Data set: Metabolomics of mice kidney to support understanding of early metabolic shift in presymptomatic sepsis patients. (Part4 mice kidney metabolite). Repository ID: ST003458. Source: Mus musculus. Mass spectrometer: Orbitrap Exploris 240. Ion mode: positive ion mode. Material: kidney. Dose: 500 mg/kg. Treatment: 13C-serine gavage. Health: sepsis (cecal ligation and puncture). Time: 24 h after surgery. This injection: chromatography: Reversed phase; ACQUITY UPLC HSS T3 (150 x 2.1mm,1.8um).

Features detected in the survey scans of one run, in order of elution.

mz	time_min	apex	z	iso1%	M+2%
656.378	6.66	1.4e6	3	81	-
708.740	6.66	1.4e6	3	112	-
585.367	6.66	1.4e6	-	-	-
668.875	6.66	1.3e6	2	67	-
596.328	6.66	1.1e6	2	84	-
908.396	6.66	9.1e5	-	-	-
705.366	6.66	8.4e5	-	-	-
863.475	6.66	6.3e5	2	87	-
707.172	6.66	5.7e5	-	-	-
918.466	6.66	5.4e5	2	59	-
906.974	6.67	2.5e6	2	112	-
382.245	6.67	2.2e6	1	20	-
799.423	6.67	1.7e6	2	139	-
486.292	6.67	1.7e6	-	-	-
338.205	6.67	1.7e6	-	-	-
443.251	6.67	1.6e6	-	-	-
794.468	6.67	1.6e6	2	93	-
227.175	6.67	1.5e6	-	-	-
437.239	6.67	1.5e6	-	-	-
226.144	6.67	1.3e6	-	-	-
612.312	6.67	1.3e6	3	130	-
719.900	6.67	1.3e6	2	110	-
816.961	6.67	1.3e6	-	-	-
853.479	6.67	1.3e6	2	92	-
203.139	6.67	1.2e6	-	-	-
665.361	6.67	1.0e6	-	-	-
213.160	6.67	1.0e6	-	-	-
639.942	6.67	5.7e5	-	-	-
508.276	6.67	5.6e5	-	-	-
392.218	6.67	4.6e5	-	-	-
276.126	6.68	3.0e6	-	-	-
825.954	6.68	2.9e6	2	71	-
813.929	6.68	1.8e6	-	-	-
560.402	6.68	1.7e6	1	29	-
534.310	6.68	1.6e6	-	-	-
720.151	6.68	1.6e6	-	-	-
634.318	6.68	1.4e6	-	-	-
290.150	6.68	1.2e6	-	-	-
692.390	6.68	1.2e6	-	-	-
397.185	6.68	1.1e6	-	-	-
474.282	6.68	1.0e6	-	-	-
346.197	6.68	8.8e5	-	-	-
435.272	6.68	7.0e5	-	-	-
720.649	6.68	6.7e5	-	-	-
603.333	6.68	6.7e5	-	-	-
772.402	6.68	6.4e5	-	-	-
633.368	6.68	5.8e5	2	77	-
888.478	6.68	5.7e5	-	-	-
607.311	6.68	5.2e5	-	-	-
572.236	6.69	2.2e6	-	-	-
524.783	6.69	2.1e6	2	77	-
174.103	6.69	1.9e6	-	-	-
814.181	6.69	1.9e6	-	-	-
590.970	6.69	1.6e6	3	117	-
734.433	6.69	1.6e6	2	80	-
567.029	6.69	1.1e6	-	-	-
424.729	6.69	1.1e6	-	-	-
813.681	6.69	1.1e6	-	-	-
630.360	6.69	1.0e6	-	-	-
493.238	6.69	8.9e5	-	-	-
640.294	6.69	8.5e5	-	-	-
886.452	6.69	8.2e5	-	-	-
97.065	6.69	7.4e5	-	-	-
463.751	6.69	6.9e5	-	-	-
199.180	6.69	6.4e5	-	-	-
350.207	6.69	5.9e5	-	-	-
785.403	6.69	4.6e5	-	-	-
699.682	6.69	4.5e5	-	-	-
447.282	6.70	3.0e6	-	-	-
263.139	6.70	2.3e6	-	-	-
609.657	6.70	2.1e6	3	111	-
375.130	6.70	2.0e6	-	-	-
267.134	6.70	1.8e6	-	-	-
805.459	6.70	1.5e6	2	107	-
146.118	6.70	1.5e6	-	-	-
366.202	6.70	1.5e6	-	-	-
243.170	6.70	1.5e6	-	-	-
671.051	6.70	1.4e6	3	89	-
784.072	6.70	1.4e6	3	80	-
360.213	6.70	1.4e6	-	-	-
716.361	6.70	1.4e6	3	102	-
219.113	6.70	1.2e6	-	-	-
451.256	6.70	1.1e6	-	-	-
588.306	6.70	1.0e6	-	-	-
474.953	6.70	1.0e6	3	91	-
409.208	6.70	9.3e5	-	-	-
601.357	6.70	9.0e5	2	71	-
596.290	6.70	8.9e5	-	-	-
431.190	6.70	8.7e5	-	-	-
239.137	6.70	7.7e5	-	-	-
503.790	6.70	7.7e5	-	-	-
721.399	6.70	7.4e5	-	-	-
572.335	6.70	7.1e5	-	-	-
702.378	6.70	5.6e5	3	91	-
518.311	6.70	5.1e5	-	-	-
216.123	6.70	5.0e5	-	-	-
683.416	6.70	4.8e5	-	-	-
460.277	6.70	4.5e5	-	-	-
674.051	6.71	2.5e6	3	100	-
354.200	6.71	2.1e6	-	-	-
393.758	6.71	2.1e6	2	37	-
336.138	6.71	1.8e6	-	-	-
391.201	6.71	1.6e6	-	-	-
412.210	6.71	1.3e6	-	-	-
469.264	6.71	1.2e6	-	-	-
360.195	6.71	1.1e6	-	-	-
749.412	6.71	1.1e6	-	-	-
786.509	6.71	1.1e6	-	-	-
550.287	6.71	9.6e5	-	-	-
319.109	6.71	9.2e5	-	-	-
506.041	6.71	8.9e5	-	-	-
413.183	6.71	7.7e5	-	-	-
537.308	6.71	7.5e5	3	124	-
708.336	6.71	7.0e5	-	-	-
740.906	6.71	7.0e5	-	-	-
596.039	6.71	6.5e5	-	-	-
506.291	6.71	6.5e5	-	-	-
554.812	6.71	6.1e5	2	70	-
104.053	6.71	6.0e5	-	-	-
275.160	6.72	3.6e6	-	-	-
586.064	6.72	3.5e6	2	71	-
781.082	6.72	2.6e6	3	130	-
559.344	6.72	2.2e6	2	60	-
230.139	6.72	1.3e6	-	-	-
586.816	6.72	1.3e6	-	-	-
696.170	6.72	1.3e6	-	-	-
430.265	6.72	1.1e6	-	-	-
723.407	6.72	1.1e6	-	-	-
501.304	6.72	8.6e5	-	-	-
695.918	6.72	8.0e5	-	-	-
445.758	6.72	7.5e5	2	62	-
803.179	6.72	6.6e5	2	86	-
73.065	6.72	6.4e5	-	-	-
832.458	6.72	5.1e5	-	-	-
723.159	6.72	4.7e5	2	131	-
723.911	6.72	4.6e5	-	-	-
696.017	6.72	4.5e5	-	-	-
558.260	6.73	2.8e6	2	59	-
548.305	6.73	2.0e6	2	37	-
416.732	6.73	1.7e6	-	-	-
541.295	6.73	1.4e6	2	65	-
591.810	6.73	1.1e6	2	49	-
799.428	6.73	1.0e6	-	-	-
718.933	6.73	9.3e5	-	-	-
723.805	6.73	8.5e5	-	-	-
723.606	6.73	7.7e5	-	-	-
357.215	6.73	7.4e5	-	-	-
394.197	6.73	6.6e5	-	-	-
724.005	6.73	6.2e5	-	-	-
378.232	6.73	6.2e5	-	-	-
833.464	6.73	5.5e5	-	-	-
904.253	6.73	5.3e5	-	-	-
904.505	6.73	4.8e5	-	-	-
802.930	6.73	4.7e5	2	127	-
520.351	6.75	3.5e6	-	-	-
654.834	6.75	2.7e6	2	68	-
731.441	6.75	2.5e6	3	117	-
679.757	6.75	2.4e6	3	111	-
549.083	6.75	1.6e6	2	38	-
548.833	6.75	1.6e6	2	75	-
309.181	6.75	1.5e6	-	-	-
510.069	6.75	1.4e6	2	55	-
261.144	6.75	1.4e6	-	-	-
730.065	6.75	1.4e6	3	118	-
580.848	6.75	1.3e6	-	-	-
581.098	6.75	1.3e6	-	-	-
510.321	6.75	1.3e6	-	-	-
625.366	6.75	1.1e6	3	81	-
774.127	6.75	1.0e6	3	153	-
713.426	6.75	8.9e5	-	-	-
655.732	6.75	6.6e5	-	-	-
431.268	6.75	5.6e5	-	-	-
403.251	6.76	3.1e6	2	43	-
494.779	6.76	2.8e6	2	53	-
436.254	6.76	2.0e6	-	-	-
701.898	6.76	1.7e6	-	-	-
380.218	6.76	1.6e6	1	22	-
621.324	6.76	1.5e6	1	39	-
781.170	6.76	9.4e5	2	100	-
533.308	6.76	9.2e5	-	-	-
643.306	6.76	9.1e5	-	-	-
593.667	6.76	8.1e5	3	78	-
781.922	6.76	7.9e5	-	-	-
779.424	6.76	7.7e5	-	-	-
402.200	6.76	7.2e5	-	-	-
622.054	6.76	6.8e5	-	-	-
416.229	6.76	5.6e5	-	-	-
722.096	6.76	5.6e5	-	-	-
399.260	6.76	5.3e5	-	-	-
600.315	6.77	3.5e6	1	34	-
566.352	6.77	3.4e6	2	65	-
301.152	6.77	2.5e6	-	-	-
578.852	6.77	1.1e6	2	75	-
688.755	6.77	9.5e5	3	133	-
588.996	6.77	9.2e5	3	102	-
557.332	6.77	8.1e5	-	-	-
180.102	6.77	7.6e5	-	-	-
405.215	6.77	7.5e5	-	-	-
597.838	6.77	7.0e5	2	61	-
720.848	6.77	6.9e5	-	-	-
